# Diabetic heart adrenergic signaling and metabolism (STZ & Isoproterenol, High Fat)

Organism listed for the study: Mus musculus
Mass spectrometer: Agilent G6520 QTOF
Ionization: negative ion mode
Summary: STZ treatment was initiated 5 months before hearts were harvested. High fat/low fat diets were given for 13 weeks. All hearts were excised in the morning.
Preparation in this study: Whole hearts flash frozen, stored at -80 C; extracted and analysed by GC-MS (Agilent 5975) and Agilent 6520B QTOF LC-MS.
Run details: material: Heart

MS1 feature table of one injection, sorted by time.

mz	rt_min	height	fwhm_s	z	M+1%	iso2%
289.049	9.88	1.3e3	9	-	-	-
180.920	9.89	8.3e2	13	-	-	-
331.079	9.91	9.8e2	8	-	-	-
196.892	9.91	7.3e2	36	-	-	-
168.824	9.91	6.7e2	29	-	-	-
173.948	9.93	7.0e2	7	-	-	-
332.079	9.94	7.4e2	20	-	-	-
252.998	9.96	7.0e2	25	-	-	-
238.871	9.98	7.1e2	43	-	-	-
367.224	9.99	1.1e3	84	-	-	-
316.047	9.99	9.0e2	22	-	-	-
461.254	9.99	8.9e2	21	-	-	-
248.034	9.99	8.0e2	6	-	-	-
938.954	9.99	7.7e2	50	-	-	-
261.111	9.99	6.6e2	30	-	-	-
256.836	10.03	7.7e2	33	-	-	-
284.252	10.03	6.7e2	29	-	-	-
177.027	10.04	9.1e2	16	-	-	-
176.893	10.04	7.3e2	9	-	-	-
372.112	10.06	6.7e2	20	-	-	-
521.086	10.08	7.9e2	50	-	-	-
432.238	10.08	7.2e2	22	-	-	-
473.253	10.09	7.5e2	17	-	-	-
246.883	10.11	8.4e2	92	-	-	-
346.075	10.11	6.4e2	7	-	-	-
388.113	10.13	1.1e3	59	-	-	-
262.989	10.13	7.6e2	12	-	-	-
341.018	10.13	7.0e2	19	-	-	-
326.016	10.14	8.6e2	24	-	-	-
488.245	10.14	7.9e2	18	-	-	-
465.120	10.14	7.8e2	33	-	-	-
202.042	10.14	7.0e2	32	-	-	-
430.953	10.14	6.9e2	10	-	-	-
290.048	10.16	8.3e2	32	-	-	-
501.235	10.16	7.8e2	15	-	-	-
291.086	10.16	6.8e2	10	-	-	-
318.131	10.18	7.4e2	30	-	-	-
195.896	10.18	6.7e2	8	-	-	-
431.157	10.19	6.5e2	13	-	-	-
316.050	10.21	8.7e2	15	-	-	-
230.903	10.21	7.6e2	53	-	-	-
332.085	10.22	7.6e2	14	-	-	-
304.045	10.22	6.7e2	16	-	-	-
527.247	10.22	6.5e2	7	-	-	-
432.245	10.26	7.7e2	15	-	-	-
486.228	10.26	7.0e2	20	-	-	-
329.076	10.27	1.2e3	58	-	-	-
248.032	10.27	1.0e3	24	-	-	-
174.945	10.27	7.0e2	9	-	-	-
272.867	10.29	6.8e2	26	-	-	-
257.803	10.29	6.4e2	19	-	-	-
599.206	10.31	8.2e2	25	-	-	-
407.251	10.31	7.6e2	10	-	-	-
341.018	10.31	7.3e2	7	-	-	-
461.260	10.32	9.4e2	15	-	-	-
489.252	10.32	9.0e2	40	-	-	-
290.058	10.32	7.2e2	10	-	-	-
134.964	10.32	7.1e2	32	-	-	-
487.260	10.34	1.3e3	13	-	-	-
261.041	10.34	1.0e3	18	-	-	-
331.084	10.34	9.7e2	40	-	-	-
447.243	10.34	8.4e2	12	-	-	-
250.965	10.34	7.8e2	12	-	-	-
635.325	10.34	7.0e2	14	-	-	-
193.046	10.36	8.8e2	30	-	-	-
290.049	10.36	7.2e2	10	-	-	-
204.900	10.36	7.1e2	13	-	-	-
529.260	10.39	7.6e2	47	-	-	-
317.077	10.41	1.0e3	28	-	-	-
470.228	10.41	9.3e2	11	-	-	-
432.240	10.41	9.3e2	21	-	-	-
1004.970	10.41	7.6e2	95	-	-	-
326.011	10.42	1.1e3	18	-	-	-
461.247	10.42	8.9e2	4	1	47	-
261.112	10.42	6.7e2	25	-	-	-
402.117	10.44	9.4e2	21	-	-	-
250.969	10.44	8.7e2	18	-	-	-
316.045	10.44	8.0e2	24	-	-	-
447.249	10.46	8.5e2	17	-	-	-
346.081	10.46	8.2e2	7	-	-	-
341.013	10.46	7.4e2	11	-	-	-
502.234	10.46	7.4e2	27	-	-	-
256.836	10.46	6.8e2	12	-	-	-
180.916	10.47	1.1e3	59	-	-	-
234.910	10.47	9.7e2	13	-	-	-
192.057	10.47	9.7e2	34	-	-	-
473.245	10.49	7.7e2	9	-	-	-
445.192	10.49	7.5e2	21	-	-	-
177.028	10.51	1.1e3	68	-	-	-
193.042	10.51	8.4e2	32	-	-	-
635.318	10.51	7.2e2	10	-	-	-
291.086	10.51	6.8e2	9	-	-	-
174.943	10.52	8.0e2	27	-	-	-
233.033	10.54	1.2e3	7	-	-	-
465.109	10.54	9.5e2	7	-	-	-
173.947	10.54	9.5e2	46	-	-	-
198.945	10.56	1.0e3	65	-	-	-
332.079	10.56	9.1e2	11	-	-	-
392.270	10.56	6.9e2	17	-	-	-
174.946	10.56	6.8e2	10	-	-	-
138.931	10.57	9.3e2	51	-	-	-
257.806	10.57	6.6e2	7	-	-	-
192.060	10.59	8.4e2	8	-	-	-
638.181	10.59	8.2e2	78	-	-	-
415.158	10.59	8.0e2	41	-	-	-
473.257	10.61	1.1e3	8	-	-	-
146.016	10.61	9.8e2	13	-	-	-
134.963	10.61	7.7e2	15	-	-	-
488.247	10.61	7.5e2	16	-	-	-
938.945	10.61	6.7e2	14	-	-	-
673.338	10.62	7.5e2	8	-	-	-
290.054	10.62	6.9e2	6	-	-	-
326.018	10.64	9.6e2	21	-	-	-
521.088	10.64	9.1e2	41	-	-	-
348.074	10.64	8.7e2	17	-	-	-
402.124	10.64	7.9e2	17	-	-	-
444.217	10.66	7.0e2	7	-	-	-
319.074	10.66	6.7e2	17	-	-	-
407.258	10.67	9.2e2	27	-	-	-
965.960	10.69	1.2e3	223	-	-	-
332.094	10.69	7.1e2	6	-	-	-
318.129	10.71	7.9e2	22	-	-	-
98.945	10.71	7.4e2	28	-	-	-
291.089	10.71	7.2e2	7	-	-	-
120.028	10.71	6.9e2	29	-	-	-
200.876	10.71	6.5e2	40	-	-	-
341.016	10.72	7.7e2	18	-	-	-
259.965	10.72	6.7e2	15	-	-	-
447.245	10.74	9.5e2	6	-	-	-
316.048	10.76	1.1e3	22	-	-	-
470.233	10.77	1.2e3	36	-	-	-
527.253	10.77	7.0e2	17	-	-	-
367.222	10.79	1.0e3	9	-	-	-
248.032	10.79	1.0e3	15	-	-	-
275.037	10.81	9.1e2	11	-	-	-
174.944	10.81	6.9e2	11	-	-	-
290.055	10.81	6.4e2	7	-	-	-
461.257	10.82	1.1e3	12	-	-	-
444.115	10.82	1.0e3	33	-	-	-
486.224	10.82	8.4e2	45	-	-	-
304.045	10.82	8.0e2	30	-	-	-
255.807	10.82	7.7e2	84	-	-	-
475.261	10.82	6.6e2	7	-	-	-
326.014	10.86	1.1e3	11	-	-	-
331.249	10.86	1.0e3	114	-	-	-
234.987	10.86	6.7e2	9	-	-	-
346.079	10.87	8.3e2	10	-	-	-
520.090	10.87	7.8e2	82	-	-	-
135.885	10.87	7.7e2	112	-	-	-
214.900	10.89	7.1e2	10	-	-	-
407.255	10.89	7.0e2	10	-	-	-
543.258	10.89	6.9e2	17	-	-	-
341.016	10.89	6.5e2	9	-	-	-
134.965	10.90	8.0e2	16	-	-	-
984.961	10.90	7.1e2	23	-	-	-
661.344	10.90	6.8e2	28	-	-	-
198.944	10.92	1.0e3	52	-	-	-
372.114	10.92	9.6e2	68	-	-	-
304.048	10.92	8.4e2	39	-	-	-
134.961	10.94	8.5e2	39	-	-	-
120.027	10.94	7.2e2	20	-	-	-
332.084	10.95	8.1e2	21	-	-	-
138.931	10.95	7.9e2	31	-	-	-
416.248	10.95	7.4e2	30	-	-	-
501.240	10.97	1.2e3	63	-	-	-
472.227	10.97	9.1e2	7	-	-	-
474.223	10.97	8.1e2	21	-	-	-
503.246	10.99	1.2e3	35	-	-	-
248.031	10.99	1.0e3	16	-	-	-
527.247	10.99	6.4e2	14	-	-	-
461.255	11.00	1.3e3	14	-	-	-
233.910	11.00	1.1e3	64	-	-	-
431.156	11.00	7.2e2	13	-	-	-
444.115	11.02	9.9e2	38	-	-	-
517.244	11.02	9.5e2	37	-	-	-
402.122	11.04	9.9e2	13	-	-	-
599.208	11.04	7.6e2	40	-	-	-
531.252	11.04	7.2e2	7	-	-	-
358.138	11.04	7.1e2	56	-	-	-
460.203	11.04	6.8e2	13	-	-	-
317.074	11.05	1.1e3	18	-	-	-
261.108	11.05	9.0e2	9	-	-	-
290.050	11.05	8.3e2	14	-	-	-
502.238	11.05	7.3e2	7	-	-	-
234.908	11.07	1.1e3	72	-	-	-
415.154	11.07	8.5e2	33	-	-	-
444.119	11.09	9.7e2	12	-	-	-
431.163	11.09	7.8e2	6	-	-	-
146.017	11.09	7.7e2	27	-	-	-
289.049	11.10	1.3e3	15	-	-	-
346.075	11.10	1.0e3	63	-	-	-
473.255	11.10	8.8e2	28	-	-	-
261.040	11.10	8.2e2	17	-	-	-
360.125	11.10	6.6e2	23	-	-	-
472.217	11.12	9.2e2	5	-	-	-
390.110	11.12	8.6e2	50	-	-	-
1121.974	11.12	7.0e2	212	-	-	-
304.151	11.12	6.8e2	17	-	-	-
333.086	11.12	6.7e2	15	-	-	-
233.029	11.14	1.1e3	16	-	-	-
